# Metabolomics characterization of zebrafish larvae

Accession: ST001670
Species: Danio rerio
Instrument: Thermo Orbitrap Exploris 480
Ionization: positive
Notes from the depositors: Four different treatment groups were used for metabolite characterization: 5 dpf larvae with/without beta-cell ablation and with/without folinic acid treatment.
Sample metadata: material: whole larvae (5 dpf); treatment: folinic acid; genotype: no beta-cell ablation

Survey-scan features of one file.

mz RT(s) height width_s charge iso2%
730.538 329 1.5e6 37 - -
856.585 329 1.3e6 41 1 -
165.065 329 1.1e6 25 - -
86.840 329 9.1e5 37 - -
220.083 330 3.3e6 26 - -
818.569 330 2.1e6 44 - -
239.097 332 1.4e7 25 - -
260.075 334 3.6e6 28 - -
192.088 334 2.6e6 24 - -
238.109 334 1.2e6 24 - -
240.099 334 1.1e6 25 - -
819.573 334 9.5e5 45 - -
114.066 334 8.9e5 10 - -
85.076 334 8.6e5 3 - -
81.045 336 1.9e6 7 - -
782.564 340 9.1e6 46 - -
757.557 340 1.8e6 46 - -
86.729 340 1.6e6 12 - -
164.057 345 1.6e7 29 1 -
175.062 345 1.5e6 28 - -
166.072 345 1.4e6 29 1 -
738.507 345 1.0e6 41 1 18
756.554 346 4.0e6 40 - -
783.571 346 3.4e6 41 1 -
832.584 349 6.4e6 83 - -
89.620 349 1.9e6 24 - -
188.067 349 1.8e6 16 1 -
89.731 349 1.0e6 25 - -
81.045 351 1.9e6 13 - -
124.087 351 3.6e6 3 - -
111.055 353 1.1e6 9 - -
705.588 353 2.3e6 37 1 -
89.620 353 1.9e6 9 - -
790.575 353 1.5e6 60 1 -
89.731 353 1.0e6 7 - -
81.045 355 2.0e6 3 - -
834.593 355 1.1e6 54 1 9
111.055 357 1.1e6 8 - -
741.591 358 3.8e6 16 1 -
81.045 358 1.9e6 5 - -
794.567 361 1.0e6 51 - -
806.569 361 5.7e7 49 1 17
833.588 361 3.4e6 59 - -
764.522 361 3.4e6 39 - -
758.569 361 2.9e6 37 1 14
89.620 361 2.1e6 4 - -
732.554 361 1.7e6 37 1 14
89.731 361 1.1e6 3 - -
81.045 362 2.0e6 10 - -
89.731 368 9.9e5 12 - -
706.539 368 1.1e6 29 - -
224.114 368 1.0e6 16 - -
765.526 369 1.5e6 40 1 -
236.078 370 5.7e6 3 1 -
296.099 370 1.7e6 3 1 -
278.088 370 8.3e5 3 - -
214.065 370 9.8e6 5 1 4
504.172 370 3.8e6 5 1 6
231.170 371 1.8e6 11 1 -
223.054 371 1.6e6 20 1 7
242.100 371 1.5e6 3 1 -
402.234 371 9.7e5 4 1 -
220.118 372 4.5e7 4 1 1
230.145 372 1.4e7 4 - -
229.142 372 2.2e6 4 - -
319.136 372 1.4e6 3 1 -
202.107 372 1.4e6 4 1 -
358.207 372 1.3e6 4 1 -
314.181 372 4.2e6 4 1 2
270.155 372 1.5e6 4 1 -
297.154 372 1.4e6 3 1 -
209.102 372 1.4e6 4 1 -
253.128 372 1.4e6 4 1 7
348.104 373 5.4e7 4 1 3
200.049 373 4.6e6 4 1 4
345.079 373 1.7e6 4 - -
332.331 373 8.7e5 5 1 -
288.101 374 4.7e7 4 1 4
81.045 374 1.9e6 15 - -
407.119 374 1.2e6 15 1 5
371.193 374 9.5e5 4 1 -
357.177 374 7.7e6 4 1 2
399.337 374 1.6e6 3 1 -
217.118 374 1.0e6 4 1 -
302.208 374 8.8e5 5 1 -
268.129 375 2.1e6 4 1 -
169.075 376 1.3e6 4 - -
402.130 376 1.2e7 4 1 3
351.337 376 1.4e6 3 1 -
224.082 376 8.9e5 4 1 -
353.353 377 2.2e6 3 1 -
327.337 378 2.6e6 4 1 3
217.155 378 1.4e6 4 1 -
212.118 379 4.2e7 4 1 1
204.044 380 6.6e6 5 1 4
274.176 380 1.8e6 4 1 -
130.159 380 1.6e6 3 1 -
254.088 381 3.2e6 9 1 -
208.108 382 5.7e6 8 1 -
246.206 382 1.2e6 20 1 -
